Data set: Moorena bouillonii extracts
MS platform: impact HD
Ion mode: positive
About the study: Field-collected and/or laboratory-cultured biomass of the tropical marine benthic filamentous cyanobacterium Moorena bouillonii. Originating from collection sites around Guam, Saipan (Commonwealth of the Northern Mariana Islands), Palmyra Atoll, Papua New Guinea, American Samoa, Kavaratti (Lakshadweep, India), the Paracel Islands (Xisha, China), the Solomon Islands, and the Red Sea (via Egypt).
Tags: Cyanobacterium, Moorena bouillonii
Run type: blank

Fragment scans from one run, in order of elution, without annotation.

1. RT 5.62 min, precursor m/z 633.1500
mz	INTENSITY
223.0470	5.6
225.0319	6.4
285.0014	5.6
286.9953	5.2
299.0514	10.2
301.0492	6.3
355.0638	7.0
357.0578	18.7
358.0598	4.9
631.4383	10.6
631.4910	4.9
633.1495	100.0

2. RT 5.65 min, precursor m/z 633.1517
mz	INTENSITY
184.8702	2.8
223.0465	3.1
224.0493	3.0
225.0472	3.6
284.9962	6.8
299.0507	5.6
301.0501	3.8
343.0022	2.5
355.0609	6.7
356.0647	4.0
357.0631	9.9
358.0587	3.5
373.0898	4.1
633.1487	100.0

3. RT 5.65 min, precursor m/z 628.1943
mz	INTENSITY
223.0471	62.9
225.0293	17.5
255.2191	14.0
266.9859	15.1
283.2512	18.7
284.9984	42.2
299.0515	52.5
355.0606	100.0
356.0623	26.5
357.0570	20.5
359.0213	31.9
371.0921	19.8
429.0853	15.3
625.0383	25.6

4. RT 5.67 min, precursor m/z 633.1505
mz	INTENSITY
73.0124	2.7
223.0467	6.0
224.0500	3.0
284.9948	3.0
286.9971	4.8
299.0514	4.9
300.0518	2.2
301.0520	4.3
355.0631	7.0
356.0622	5.0
357.0601	12.0
360.0201	2.3
371.0930	2.4
633.1528	100.0

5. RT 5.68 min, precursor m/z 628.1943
mz	INTENSITY
223.0479	53.0
225.0273	19.7
281.0399	13.7
283.2520	20.3
284.9987	51.3
286.0003	12.3
299.0517	45.1
300.0487	11.5
355.0609	100.0
356.0630	33.0
357.0590	17.3
359.0188	17.7
371.0940	18.9
625.0333	15.5

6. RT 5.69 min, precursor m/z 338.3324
mz	INTENSITY
88.0450	8.1
97.0737	5.6
193.0606	5.6
209.0595	6.0
256.2508	100.0
257.2550	23.5
336.1816	6.8
338.3356	15.7

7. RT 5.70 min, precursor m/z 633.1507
mz	INTENSITY
167.0346	3.0
223.0453	4.1
224.0491	3.2
225.0289	3.7
285.0001	4.0
286.9970	6.0
300.0525	3.2
301.0481	5.6
355.0603	6.7
356.0631	4.7
357.0619	11.5
361.0169	5.3
372.0942	3.3
633.1497	100.0

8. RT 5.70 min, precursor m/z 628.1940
mz	INTENSITY
223.0485	43.0
224.0487	14.4
225.0291	17.8
266.9872	11.8
283.2509	14.3
284.9983	47.1
299.0506	56.5
300.0508	15.0
355.0612	100.0
356.0613	26.2
357.0595	20.2
359.0201	35.4
371.0940	20.0
625.0370	16.1

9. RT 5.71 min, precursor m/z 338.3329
mz	INTENSITY
184.8678	5.2
256.2489	100.0
257.2516	24.5
296.3272	5.3
338.3333	17.5

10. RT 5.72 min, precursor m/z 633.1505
mz	INTENSITY
223.0464	5.2
224.0484	5.0
225.0270	3.3
285.0012	3.3
286.9972	4.6
299.0507	6.2
300.0529	4.6
301.0483	5.0
355.0625	6.1
356.0698	4.0
357.0627	14.1
361.0148	4.7
373.0911	3.7
633.1500	100.0

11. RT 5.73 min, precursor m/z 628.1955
mz	INTENSITY
223.0484	60.1
225.0275	31.6
266.9861	17.7
283.2516	20.8
284.9978	34.1
299.0506	49.0
300.0505	15.5
355.0624	100.0
356.0619	37.1
357.0558	17.6
359.0206	31.8
371.0926	22.1
625.0405	18.4
626.5753	15.2

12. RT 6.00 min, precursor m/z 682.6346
mz	INTENSITY
132.0760	5.0
283.2493	11.3
297.2668	30.3
311.2831	100.0
312.2844	15.6
398.3577	20.2
399.3538	5.6
444.3662	4.9
536.4468	5.2
680.6466	5.5
682.6381	51.4

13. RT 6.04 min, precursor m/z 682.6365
mz	INTENSITY
133.0742	5.3
195.0815	5.8
283.2484	17.3
297.2663	30.0
309.2715	5.8
311.2847	100.0
312.2880	19.8
398.3528	22.4
399.3620	6.4
444.3714	8.0
682.6350	45.1

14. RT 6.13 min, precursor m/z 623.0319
mz	INTENSITY
289.9317	7.0
331.9447	11.4
351.9521	7.5
393.9644	19.6
413.9709	12.2
415.9670	11.4
455.9830	15.8
457.9779	6.2
475.9904	18.9
477.9857	32.9
540.0036	88.7
541.0051	10.2
558.0150	27.1
623.0311	100.0

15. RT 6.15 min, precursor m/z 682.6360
mz	INTENSITY
187.1295	5.3
283.2501	22.2
297.2678	49.9
298.2748	13.1
311.2837	100.0
312.2892	28.9
398.3540	17.3
399.3613	9.6
444.3749	8.7
536.4289	6.7
680.3763	6.2
682.6352	56.4

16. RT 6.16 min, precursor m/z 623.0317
mz	INTENSITY
289.9322	6.0
331.9440	9.7
351.9510	7.9
393.9636	19.8
413.9707	11.5
415.9673	12.8
455.9830	18.8
457.9782	5.2
475.9915	22.0
477.9856	36.1
540.0049	96.2
541.0059	10.1
558.0159	30.0
623.0311	100.0

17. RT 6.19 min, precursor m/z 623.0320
mz	INTENSITY
289.9314	6.5
331.9448	11.8
351.9525	9.0
393.9643	21.2
413.9709	13.4
415.9664	12.9
455.9832	19.9
457.9781	6.2
475.9895	22.0
477.9855	38.8
540.0040	99.1
541.0076	10.3
558.0151	31.6
623.0319	100.0

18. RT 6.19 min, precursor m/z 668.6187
mz	INTENSITY
283.2509	100.0
284.2552	17.2
311.2845	93.3
312.2870	20.8
668.6202	37.4

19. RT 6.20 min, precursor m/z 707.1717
mz	INTENSITY
223.0476	9.6
285.0016	5.3
299.0545	8.7
300.0522	8.6
301.0464	11.8
311.2807	17.6
355.0595	12.4
356.0612	14.1
357.0601	16.9
358.0623	5.9
360.0170	5.4
361.0219	5.5
704.6208	6.6
707.1698	100.0

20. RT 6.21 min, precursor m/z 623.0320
mz	INTENSITY
289.9319	6.3
331.9445	11.0
351.9518	8.8
393.9641	22.6
413.9722	12.9
415.9660	13.3
455.9828	18.2
457.9801	5.6
475.9903	19.9
477.9854	38.1
540.0044	93.7
541.0061	10.4
558.0157	31.6
623.0317	100.0

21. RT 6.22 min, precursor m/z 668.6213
mz	INTENSITY
283.2514	100.0
284.2549	21.8
311.2844	98.0
312.2880	19.1
668.6206	40.9

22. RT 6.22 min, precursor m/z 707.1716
mz	INTENSITY
225.0244	4.7
225.0459	4.9
284.9995	4.9
286.9925	6.2
301.0482	7.7
311.2836	9.0
355.0616	10.1
356.0640	8.5
357.0581	12.0
359.0274	5.8
360.0254	5.7
361.0189	5.3
373.0890	5.4
707.1714	100.0

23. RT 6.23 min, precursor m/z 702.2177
mz	INTENSITY
223.0476	44.1
225.0269	23.2
281.0396	20.8
284.9978	36.2
299.0499	65.0
311.2845	18.4
312.2870	16.2
355.0616	100.0
356.0640	36.8
357.0581	24.0
359.0233	44.7
360.0206	15.7
371.0938	28.7
429.0830	28.6

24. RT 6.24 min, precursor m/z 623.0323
mz	INTENSITY
289.9310	5.8
331.9445	12.3
351.9511	7.4
393.9641	20.0
413.9717	13.8
415.9666	14.5
455.9836	17.7
457.9798	5.9
475.9902	19.8
477.9859	35.8
540.0045	88.4
541.0073	10.2
558.0148	28.9
623.0317	100.0

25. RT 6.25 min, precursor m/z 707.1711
mz	INTENSITY
223.0500	8.2
284.9939	4.1
299.0515	8.0
300.0468	3.6
301.0459	4.5
311.2872	3.1
355.0626	9.8
356.0621	6.2
357.0587	13.3
358.0591	3.1
361.0183	6.4
373.0889	3.4
431.0856	5.2
707.1703	100.0

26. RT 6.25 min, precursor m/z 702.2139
mz	INTENSITY
223.0472	30.3
225.0277	18.9
281.0374	11.4
284.9981	25.8
299.0511	45.8
300.0492	11.1
341.0117	11.5
355.0618	100.0
356.0614	31.0
357.0603	18.8
359.0215	40.6
360.0208	10.2
371.0929	17.9
429.0818	19.1

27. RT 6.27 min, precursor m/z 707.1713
mz	INTENSITY
223.0464	4.4
225.0440	5.4
284.9979	6.2
286.9966	4.3
299.0518	8.1
300.0493	7.2
301.0492	5.8
355.0605	14.0
356.0630	8.3
357.0610	14.3
358.0539	5.6
359.0181	6.0
361.0195	4.5
707.1696	100.0

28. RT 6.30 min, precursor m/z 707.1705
mz	INTENSITY
149.0208	3.7
223.0471	4.0
225.0286	5.5
284.9976	4.1
299.0513	6.2
301.0489	6.1
355.0626	10.8
356.0583	5.9
357.0602	10.3
359.0181	8.9
360.0187	4.8
361.0212	8.3
431.0912	3.9
707.1707	100.0

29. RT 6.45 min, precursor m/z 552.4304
mz	INTENSITY
95.0555	6.3
107.0577	7.6
109.0733	5.7
119.0597	11.4
133.0750	9.4
145.0788	6.9
157.0771	6.5
159.0906	5.6
161.1086	5.7
175.1299	6.1
205.1416	14.9
349.2395	7.2
472.3614	9.8
550.6265	100.0

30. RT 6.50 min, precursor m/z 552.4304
mz	INTENSITY
107.0591	5.6
109.0731	5.5
119.0593	8.3
123.0905	8.0
133.0788	6.3
147.0931	5.9
159.0957	5.2
171.0949	7.7
191.1245	7.2
197.1149	6.8
205.1412	9.1
336.2369	11.6
472.3663	9.4
550.6285	100.0

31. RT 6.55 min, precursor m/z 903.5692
mz	INTENSITY
536.2400	48.5
537.2452	41.9
538.2569	29.2
565.2401	26.4
607.2560	100.0
608.2597	53.2
622.2812	23.7
623.2876	35.0
625.2676	79.9
626.2674	36.5
886.5647	97.5
887.5672	56.1
901.5887	27.7
903.5677	72.8

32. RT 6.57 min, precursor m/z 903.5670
mz	INTENSITY
536.2401	35.3
537.2500	39.7
538.2538	26.6
565.2405	25.5
581.2703	25.5
607.2562	72.8
608.2609	77.4
623.2856	31.6
625.2659	92.5
626.2679	38.0
886.5640	100.0
887.5690	70.0
888.5682	23.2
903.5709	81.7

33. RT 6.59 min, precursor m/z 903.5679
mz	INTENSITY
536.2408	57.3
537.2495	59.5
538.2550	38.2
565.2455	25.9
607.2582	65.2
608.2589	57.9
609.2704	31.4
625.2664	90.4
626.2701	34.7
886.5664	100.0
887.5678	66.4
888.5692	26.9
901.5952	26.9
903.5677	87.0

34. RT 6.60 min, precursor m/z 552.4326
mz	INTENSITY
95.0547	6.1
109.0738	7.0
119.0595	11.9
121.0741	7.2
123.0905	7.7
157.0787	8.5
159.0906	6.9
175.1278	7.4
185.1112	9.6
191.1221	6.2
205.1416	23.1
336.2359	8.8
472.3682	14.9
550.6264	100.0

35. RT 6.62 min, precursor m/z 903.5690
mz	INTENSITY
536.2415	50.7
537.2464	58.1
538.2534	38.5
565.2430	34.3
607.2518	83.8
608.2625	76.0
609.2651	32.3
625.2656	99.6
626.2653	39.6
885.5550	39.3
886.5647	100.0
887.5644	81.0
901.5839	28.3
903.5651	99.8

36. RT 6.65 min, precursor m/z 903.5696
mz	INTENSITY
536.2397	39.7
537.2463	62.1
538.2546	44.6
565.2409	30.7
581.2725	34.3
607.2546	88.4
608.2625	70.1
623.2881	33.5
625.2673	97.4
626.2720	37.5
886.5630	90.1
887.5700	58.6
888.5695	33.0
903.5701	100.0

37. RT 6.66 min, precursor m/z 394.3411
mz	INTENSITY
134.0715	11.1
135.0762	1.5
205.0652	1.4
223.0776	1.4
225.0864	1.3
322.2441	3.5
323.2503	2.8
394.3410	100.0

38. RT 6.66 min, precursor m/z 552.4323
mz	INTENSITY
95.0546	6.6
107.0575	8.5
119.0582	10.5
121.0762	10.2
123.0906	7.3
145.0798	8.8
147.0935	10.4
161.1136	7.3
177.1433	10.1
205.1399	25.1
223.1309	7.9
336.2347	9.3
472.3672	14.2
550.6270	100.0

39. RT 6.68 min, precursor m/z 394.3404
mz	INTENSITY
134.0713	13.5
148.9997	2.5
307.1401	1.2
322.2383	1.6
323.2500	1.8
392.1946	1.0
394.3411	100.0

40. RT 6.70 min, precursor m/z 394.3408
mz	INTENSITY
109.0753	0.7
134.0717	15.8
135.0741	1.7
149.0027	1.2
322.2435	2.9
323.2542	2.7
324.2503	1.9
353.3500	0.7
394.3402	100.0

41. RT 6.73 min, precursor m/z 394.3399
mz	INTENSITY
81.0383	1.0
134.0713	15.0
135.0733	2.6
148.9991	1.5
209.0663	1.1
322.2395	0.9
323.2494	3.4
335.2123	1.0
355.2422	1.1
392.2376	1.1
394.3406	100.0

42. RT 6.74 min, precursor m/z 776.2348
mz	INTENSITY
223.0478	39.0
225.0273	16.3
281.0381	13.2
284.9984	22.2
299.0500	49.7
355.0612	100.0
356.0607	28.0
357.0591	24.3
359.0212	37.4
371.0919	33.9
372.0935	14.1
429.0864	20.2
431.0826	13.0
772.7743	13.1

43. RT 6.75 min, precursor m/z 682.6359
mz	INTENSITY
283.2497	12.6
297.2658	24.2
298.1674	5.9
298.2717	9.7
311.2859	100.0
312.2862	33.7
398.3567	32.8
399.3580	7.8
513.2449	5.0
680.6174	6.6
682.6390	43.0

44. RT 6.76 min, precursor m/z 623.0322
mz	INTENSITY
289.9309	7.4
331.9441	12.8
351.9511	10.6
393.9639	23.9
413.9709	14.7
415.9678	14.6
455.9835	21.0
457.9784	7.6
475.9907	24.0
477.9854	41.5
540.0038	100.0
541.0070	11.9
558.0146	33.9
623.0322	97.9

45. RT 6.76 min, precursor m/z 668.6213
mz	INTENSITY
283.2513	98.6
284.2547	19.4
311.2845	100.0
312.2888	20.6
668.6190	34.7

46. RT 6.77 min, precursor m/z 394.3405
mz	INTENSITY
123.0156	2.2
134.0708	14.4
149.0004	4.3
165.0651	1.7
179.0450	1.9
322.2441	2.8
323.2511	4.8
394.3403	100.0

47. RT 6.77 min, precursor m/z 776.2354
mz	INTENSITY
223.0477	30.3
225.0282	10.4
284.9977	19.2
299.0508	40.1
300.0511	15.3
341.0086	10.2
355.0613	100.0
356.0634	31.6
357.0607	19.1
359.0198	27.7
360.0193	13.8
371.0921	33.8
429.0827	21.2
773.7719	12.1

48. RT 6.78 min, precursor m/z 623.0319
mz	INTENSITY
289.9320	5.6
331.9447	10.0
351.9510	6.9
353.9476	5.2
393.9640	20.8
413.9709	11.8
415.9668	11.3
455.9838	19.2
475.9905	20.5
477.9860	33.7
540.0042	91.8
541.0082	10.8
558.0150	27.0
623.0319	100.0

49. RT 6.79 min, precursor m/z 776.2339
mz	INTENSITY
223.0483	38.5
225.0261	13.3
284.9981	26.8
297.0690	11.6
299.0508	52.6
300.0515	15.0
355.0608	100.0
356.0615	36.3
357.0583	21.0
359.0186	43.2
371.0940	32.7
372.0922	11.8
429.0806	28.1
772.7729	14.3

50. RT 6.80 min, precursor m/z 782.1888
mz	INTENSITY
223.0477	4.5
284.9983	5.4
299.0505	11.6
300.0516	5.3
301.0484	5.8
355.0568	5.6
356.0622	9.0
357.0583	17.1
358.0656	6.6
361.0201	6.4
371.0945	4.6
372.0940	5.2
373.0878	6.7
782.1921	100.0

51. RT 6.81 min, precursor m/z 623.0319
mz	INTENSITY
289.9317	7.0
331.9449	10.9
351.9519	6.9
393.9640	22.4
413.9720	12.8
415.9664	11.5
455.9836	15.5
457.9804	6.4
475.9904	21.3
477.9848	38.9
540.0037	97.5
541.0070	9.0
558.0151	31.6
623.0311	100.0

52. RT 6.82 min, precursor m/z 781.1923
mz	INTENSITY
284.9965	6.5
299.0569	16.7
300.0493	6.1
301.0475	8.0
355.0606	19.5
356.0618	11.1
357.0589	17.5
358.0609	11.1
359.0197	10.7
360.0242	6.1
361.0190	9.1
371.0949	9.1
431.0844	9.1
781.1924	100.0

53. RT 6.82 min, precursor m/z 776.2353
mz	INTENSITY
223.0467	26.4
281.0379	10.7
284.9966	25.7
299.0515	43.5
355.0620	100.0
356.0619	28.1
357.0615	14.5
359.0199	40.0
371.0936	26.3
372.0971	11.7
429.0797	16.2
772.7700	14.4
773.7832	14.6
774.7157	12.7

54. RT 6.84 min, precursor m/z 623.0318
mz	INTENSITY
289.9318	6.7
331.9449	12.3
351.9521	9.8
393.9645	23.8
413.9707	14.0
415.9660	13.5
455.9833	19.3
457.9799	5.7
475.9893	21.4
477.9855	37.0
540.0044	94.4
541.0070	10.6
558.0146	31.3
623.0319	100.0

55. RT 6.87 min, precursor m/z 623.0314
mz	INTENSITY
289.9309	6.8
331.9446	11.0
351.9520	9.1
393.9641	20.6
413.9710	14.0
415.9673	13.3
455.9832	20.1
457.9785	6.5
475.9901	23.1
477.9859	34.2
540.0042	92.9
541.0058	10.8
558.0156	31.8
623.0314	100.0

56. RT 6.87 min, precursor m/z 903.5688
mz	INTENSITY
503.2398	10.3
537.2510	20.7
538.2526	34.1
539.2615	11.0
565.2443	33.5
566.2493	10.9
581.2750	15.9
607.2551	24.0
608.2579	15.6
625.2653	100.0
626.2680	35.5
885.5533	22.5
886.5599	22.2
903.5684	85.6

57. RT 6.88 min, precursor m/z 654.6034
mz	INTENSITY
269.2343	11.3
270.2365	5.6
283.2517	100.0
284.2534	12.2
297.2661	35.3
311.2837	70.8
312.2879	15.7
370.3242	25.7
371.3319	5.0
398.3574	11.0
399.3580	6.2
654.6025	53.8

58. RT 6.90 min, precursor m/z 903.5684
mz	INTENSITY
537.2487	25.5
538.2538	34.1
539.2575	11.9
565.2422	29.9
581.2768	13.9
607.2552	18.3
608.2636	11.7
624.2576	12.2
625.2661	100.0
626.2708	39.7
885.5577	24.9
886.5609	26.5
887.5656	11.1
903.5676	84.3

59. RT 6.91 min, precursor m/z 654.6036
mz	INTENSITY
269.2356	17.5
283.2508	100.0
284.2584	17.2
297.2676	33.8
298.2721	5.4
311.2843	97.1
312.2857	15.9
370.3240	16.8
371.3221	5.9
398.3604	17.8
399.3593	5.6
652.5319	6.1
652.5947	5.7
654.6066	66.3

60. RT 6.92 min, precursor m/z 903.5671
mz	INTENSITY
503.2396	9.4
537.2464	16.6
538.2534	30.5
539.2572	13.6
565.2447	30.5
566.2479	10.8
581.2737	12.5
607.2541	23.4
608.2565	9.6
625.2661	100.0
626.2673	33.7
885.5592	29.0
886.5614	20.4
903.5684	85.7
